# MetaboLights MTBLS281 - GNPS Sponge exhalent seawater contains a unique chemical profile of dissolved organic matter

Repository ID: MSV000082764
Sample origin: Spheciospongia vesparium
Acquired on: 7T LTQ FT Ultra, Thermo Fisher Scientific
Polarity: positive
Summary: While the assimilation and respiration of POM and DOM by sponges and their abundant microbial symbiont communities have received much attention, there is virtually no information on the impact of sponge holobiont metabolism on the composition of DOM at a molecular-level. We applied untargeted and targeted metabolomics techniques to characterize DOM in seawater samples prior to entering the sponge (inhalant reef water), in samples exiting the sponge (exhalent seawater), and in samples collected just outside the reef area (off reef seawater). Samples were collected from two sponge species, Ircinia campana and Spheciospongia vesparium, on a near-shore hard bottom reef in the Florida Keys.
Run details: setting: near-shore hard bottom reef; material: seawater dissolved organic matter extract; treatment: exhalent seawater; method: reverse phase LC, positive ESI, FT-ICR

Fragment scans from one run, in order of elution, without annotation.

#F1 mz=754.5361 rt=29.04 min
strong (>30%): 695.362
medium (5-30%): 571.461 736.435

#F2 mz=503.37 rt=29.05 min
strong (>30%): 487.195 485.160 459.310 503.374 486.212
medium (5-30%): 475.122 192.943 455.522 476.388 357.294 445.173 468.209 280.882 460.091 458.415 461.477 471.261 375.346 444.377 467.329 206.962 441.247 435.234 443.472 462.176 377.102 416.283 494.656

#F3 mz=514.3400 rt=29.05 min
strong (>30%): 496.194 497.220 470.040
medium (5-30%): 471.202 429.098 455.284 469.079 387.159 453.376 468.117 473.122 482.228 487.306 457.272 403.972 442.055 478.168 324.092 499.336 430.328 417.396 498.144 454.126 444.441 273.233 443.045 447.069 356.119

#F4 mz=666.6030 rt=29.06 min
strong (>30%): 539.172 649.410 648.372 593.266 610.148 634.211 622.273 426.811 602.381
medium (5-30%): 408.276 553.207 507.264 621.287 606.990 537.701 554.315 387.176 631.303 493.241 630.173 328.312 501.405 482.263 581.883 561.177 389.424 403.826 499.465

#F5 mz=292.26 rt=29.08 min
strong (>30%): 219.095 274.145
medium (5-30%): 275.054 264.224 246.132 233.007 250.066 232.054 256.199 247.090 250.979
weak (<5%): 249.059 265.180 218.134

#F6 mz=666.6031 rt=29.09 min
strong (>30%): 649.484 623.485 620.441
medium (5-30%): 610.541 631.284 625.533 609.146 624.278 345.220 620.949 607.233 584.309 650.649 611.132 564.565 304.974 622.188 605.345 635.501 372.255 384.816 603.415 608.396 632.103 374.961 487.219 339.168 350.085

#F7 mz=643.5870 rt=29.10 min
strong (>30%): 625.319 626.488 599.299 584.711
medium (5-30%): 615.516 607.453 608.427 575.448 616.316 557.287 442.138 449.027 470.556 515.907 598.255 559.254 581.078 582.519 585.499 583.401 594.200 438.442 319.067 455.184 396.224 426.131 363.160 381.407

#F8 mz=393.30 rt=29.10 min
strong (>30%): 375.162 376.092
medium (5-30%): 365.152 347.222 349.263 366.302 334.174 350.379 335.132 321.198 351.150 361.233 352.205 333.141 278.184 332.370 281.126 319.362 357.345 331.123 247.023 325.104 320.090 311.155 291.241 329.265 245.017 234.193

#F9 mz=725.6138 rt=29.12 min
strong (>30%): 430.999 707.145
medium (5-30%): 449.338 413.455 597.340 473.341 665.601 335.101 693.297 663.705 409.259 431.516 684.057 425.040
weak (<5%): 701.415 370.305 445.285 339.239 461.349 365.388 680.337 681.245

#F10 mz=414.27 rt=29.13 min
strong (>30%): 301.085 371.220 396.177
medium (5-30%): 302.065 397.132 370.195 189.127 372.235 354.244 368.098 355.070 386.409 161.001 378.227 342.101
weak (<5%): 382.229 328.215 171.108 369.043 189.887 226.063 340.140 346.124

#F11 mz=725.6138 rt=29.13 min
strong (>30%): 431.158 708.143 431.852 708.965 682.428 432.352
medium (5-30%): 450.139 598.843 580.182 454.177 681.056 473.370 641.489 446.362 691.331 488.305 502.454 679.505 318.170 704.634 601.449 364.111 370.298 696.460 690.533 387.307 291.081 440.271

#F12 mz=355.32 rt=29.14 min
strong (>30%): 313.191 314.247
medium (5-30%): 331.050 332.016 296.190 295.194 337.122

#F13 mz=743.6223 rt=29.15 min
strong (>30%): 725.295
medium (5-30%): 616.286 615.593 413.109 631.370 714.367 438.084 490.409 364.077 447.331 727.610 699.154 662.112 491.518 436.977 585.590 697.295 682.039 571.514 637.465 726.230 460.044 699.696 396.088 389.731 569.254 359.019 302.062

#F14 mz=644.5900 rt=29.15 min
strong (>30%): 626.329 517.327 627.356 600.424
medium (5-30%): 570.755 457.462 519.334 585.248 366.236 355.239 501.368 573.319 407.254 324.131 307.079 384.335 417.301 494.317 388.069 431.525 516.361 588.484 402.067 357.198 459.252 372.218 290.167 320.364

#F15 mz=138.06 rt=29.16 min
strong (>30%): 96.997 96.049
medium (5-30%): 110.001 120.924 110.951 135.992 123.065 55.946
weak (<5%): 83.009

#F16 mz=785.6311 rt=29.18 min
strong (>30%): 657.401 727.554 767.520 743.400 683.022
medium (5-30%): 489.364 293.203 725.393 523.419 623.379 749.169 494.209 553.974 632.801 667.417 659.081 534.170 289.164 724.518 389.067 738.942 413.115 641.129 598.028 768.398 705.319 541.235 689.685

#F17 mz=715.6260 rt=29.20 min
strong (>30%): 697.391 587.260 632.780 696.746 657.391 698.362
medium (5-30%): 556.574 588.556 669.192 396.302 655.077 579.186 680.123 535.135 527.126 595.544 670.153 601.187 387.257 379.295 414.144 684.032 560.571 679.216 545.391 423.184 460.165 271.304

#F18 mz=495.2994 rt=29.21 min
strong (>30%): 477.172 478.181 451.201 467.100
medium (5-30%): 448.744 450.226 437.231 436.190 465.340 336.375 427.283 435.102 468.219 433.343 379.054 459.218 363.049 414.357 277.121 382.279 476.511 327.264 449.257 413.342 452.402 407.287 454.047 453.372

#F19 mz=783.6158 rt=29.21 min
strong (>30%): 765.450 655.238 739.470
medium (5-30%): 419.325 497.466 555.252 654.190 675.363 347.319 413.003 637.339 617.089 507.338 723.223 481.497 740.090 414.975 728.031 643.407 513.138 745.495 598.389 567.305 623.224 438.993 697.729 724.699 350.340

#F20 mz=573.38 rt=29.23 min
strong (>30%): 555.326 489.373 531.261 530.227 529.315 527.108
medium (5-30%): 445.357 556.286 513.338 537.151 386.208 554.448 511.261 505.300 413.175 376.231 545.243 428.316 307.013 472.083 501.428 449.489 261.273 415.460 499.148 435.185 543.427 441.307

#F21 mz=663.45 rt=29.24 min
strong (>30%): 607.249 551.255
medium (5-30%): 543.482 663.455
weak (<5%): 645.348 646.323

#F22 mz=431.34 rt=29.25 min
strong (>30%): 413.212
medium (5-30%): 414.122 387.216 362.746 388.147 372.272 371.211 403.247 404.277 385.959 373.253
weak (<5%): 385.168 389.135

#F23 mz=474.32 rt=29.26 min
strong (>30%): 417.194 418.112
medium (5-30%): 413.236 431.242 361.146 432.243 414.214 456.239 457.175 362.178

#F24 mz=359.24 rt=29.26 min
strong (>30%): 341.234 342.144
medium (5-30%): 340.234 314.210 315.101 331.160 299.184 316.209 313.133 301.174 300.201 317.114 332.207 244.969 324.116 272.106 286.252 232.164 328.183 327.109 202.109 323.302 213.129 205.134 288.292 302.214 276.129 303.083

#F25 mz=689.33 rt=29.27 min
strong (>30%): 670.535 671.426 561.425
medium (5-30%): 588.498 560.619 639.728 661.595 455.308 303.038 401.051 647.194 575.494 483.203 358.116 451.250 605.301 520.746 526.258 356.271 421.035 622.307 498.273 435.278 627.871 573.483 643.702 653.556 445.242

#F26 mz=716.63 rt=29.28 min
strong (>30%): 698.439 589.306 595.562
medium (5-30%): 647.608 699.453 575.554 406.728 660.549 688.341 342.161 677.939 327.277 429.012 459.240 460.023 463.223 687.337 680.343 689.209 700.512 587.533 570.523 652.392 656.927 340.159 553.188 447.311 433.349

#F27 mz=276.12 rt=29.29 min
strong (>30%): 258.126
medium (5-30%): 230.187 234.134 259.098 232.125 248.123 216.082 257.114 233.164 231.028 202.003 217.132 218.046 206.038 240.174 190.143 191.003 261.234 176.019 203.100 244.211 162.090 175.132 204.042 188.204 246.203 165.082
weak (<5%): 205.021

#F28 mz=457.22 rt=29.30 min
strong (>30%): 439.093 440.148 377.164 429.323 401.462
medium (5-30%): 414.180 438.175 142.825 413.125 412.186 389.111 397.228 357.962 415.151 411.194 356.305 410.294 395.196 372.165 430.173 377.907 426.306 425.258 329.193 421.010 428.209 337.268 311.209

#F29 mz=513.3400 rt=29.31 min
strong (>30%): 495.225
medium (5-30%): 469.228 441.357 496.329 445.027 453.367 470.279 439.228 467.348 295.161 431.234 477.317 397.329 361.360 454.314 401.226 455.246 485.248 426.107 297.240 417.131 471.206 427.230 451.357 389.312 402.141 486.364 472.030

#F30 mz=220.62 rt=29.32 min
strong (>30%): 203.121 202.093 204.089 177.989 192.017 178.985 175.990
medium (5-30%): 177.026 161.938 193.096 175.061 150.066 190.040 191.077 205.103 163.976 136.013 151.080 162.992 174.215 161.058 114.044 180.020 134.969 149.076 159.950 165.003 122.917
